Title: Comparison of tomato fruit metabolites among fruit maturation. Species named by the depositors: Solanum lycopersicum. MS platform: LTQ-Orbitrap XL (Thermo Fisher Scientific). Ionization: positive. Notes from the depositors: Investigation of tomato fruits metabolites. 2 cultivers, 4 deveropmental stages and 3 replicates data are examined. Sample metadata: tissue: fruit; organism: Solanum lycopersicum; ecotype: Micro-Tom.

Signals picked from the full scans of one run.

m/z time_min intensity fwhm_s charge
435.746 24.77 9.2e5 13 2
738.442 24.77 8.7e5 10 1
114.838 24.77 7.3e5 10 -
516.772 24.77 6.0e5 13 2
870.485 24.77 5.6e5 10 1
369.725 24.77 4.7e5 13 2
1033.040 24.77 3.2e5 9 1
450.751 24.79 3.7e5 11 2
535.750 24.81 3.2e5 13 2
607.320 24.90 3.0e5 14 2
827.260 24.94 4.8e6 10 1
557.774 25.00 3.3e5 11 2
636.410 25.02 4.4e7 11 1
555.296 25.02 2.4e7 11 2
1092.558 25.02 1.9e7 11 1
474.358 25.02 7.4e6 11 1
1064.563 25.02 5.6e6 11 1
798.463 25.02 1.6e6 11 1
163.060 25.02 1.5e6 9 -
465.756 25.02 1.4e6 11 2
121.396 25.02 1.3e6 7 -
930.506 25.02 1.1e6 11 1
546.783 25.02 1.0e6 11 2
121.507 25.02 7.7e5 11 -
399.735 25.02 7.5e5 11 2
480.762 25.02 5.6e5 11 2
384.730 25.02 4.4e5 11 2
541.299 25.04 5.8e6 11 2
1093.061 25.04 6.5e5 8 1
565.761 25.04 5.4e5 8 2
145.050 25.04 5.2e5 11 -
118.285 25.04 3.5e5 11 -
318.709 25.04 3.0e5 11 2
1098.569 25.06 1.0e6 8 1
1096.066 25.06 5.4e5 8 2
1063.533 25.08 1.4e6 8 -
739.426 25.08 3.1e5 10 1
163.060 25.12 2.0e6 5 -
114.951 25.12 1.3e6 4 -
902.511 25.16 8.5e6 9 1
115.062 25.16 4.4e6 5 -
1064.058 25.16 7.8e5 6 1
460.272 25.16 7.7e5 5 2
1067.063 25.16 5.2e5 7 -
100.279 25.16 5.1e5 7 -
457.138 25.16 2.9e5 23 -
114.951 25.20 1.0e7 7 -
1038.565 25.20 1.4e6 16 -
968.533 25.20 6.3e5 6 2
578.349 25.20 3.8e5 6 1
578.330 25.20 3.5e5 21 -
327.410 25.20 3.4e5 6 -
199.021 25.20 3.4e5 16 -
578.424 25.22 1.6e6 11 1
1034.601 25.22 1.1e6 11 1
1034.500 25.22 9.2e5 11 1
578.355 25.22 7.1e5 19 1
526.313 25.22 6.8e5 10 2
457.143 25.22 5.6e5 7 1
539.762 25.22 4.0e5 15 2
1043.569 25.22 3.1e5 10 -
416.365 25.22 3.1e5 10 -
578.317 25.22 2.9e5 10 -
1034.515 25.24 1.0e6 11 1
578.448 25.24 5.3e5 14 1
559.756 25.24 3.9e5 12 2
295.097 25.24 3.8e5 9 -
295.108 25.24 3.8e5 15 -
358.171 25.24 3.7e5 22 3
528.771 25.26 9.0e5 17 2
578.405 25.29 2.4e8 23 1
1034.553 25.29 1.8e8 16 1
526.293 25.29 1.0e8 22 2
295.102 25.29 4.3e7 22 1
416.352 25.29 3.9e7 23 1
457.155 25.29 3.2e7 22 1
1035.055 25.29 2.3e7 13 1
325.113 25.29 1.9e7 23 1
114.951 25.29 1.2e7 9 -
740.458 25.29 9.6e6 23 1
436.754 25.29 7.1e6 22 2
872.500 25.29 7.1e6 20 1
517.780 25.29 7.0e6 19 2
115.062 25.29 6.6e6 8 -
163.060 25.29 5.3e6 22 1
690.038 25.29 4.0e6 15 3
370.733 25.29 3.5e6 25 2
451.759 25.29 3.4e6 22 2
487.166 25.29 3.3e6 20 1
619.208 25.29 3.1e6 22 1
355.727 25.29 2.1e6 22 2
259.081 25.29 2.0e6 21 1
115.174 25.29 2.0e6 16 -
145.050 25.29 1.8e6 16 1
710.447 25.29 1.7e6 22 1
695.714 25.29 1.6e6 16 3
806.479 25.29 1.5e6 11 2
241.071 25.29 1.4e6 25 1
289.706 25.29 1.2e6 21 2
144.601 25.29 8.2e5 23 -
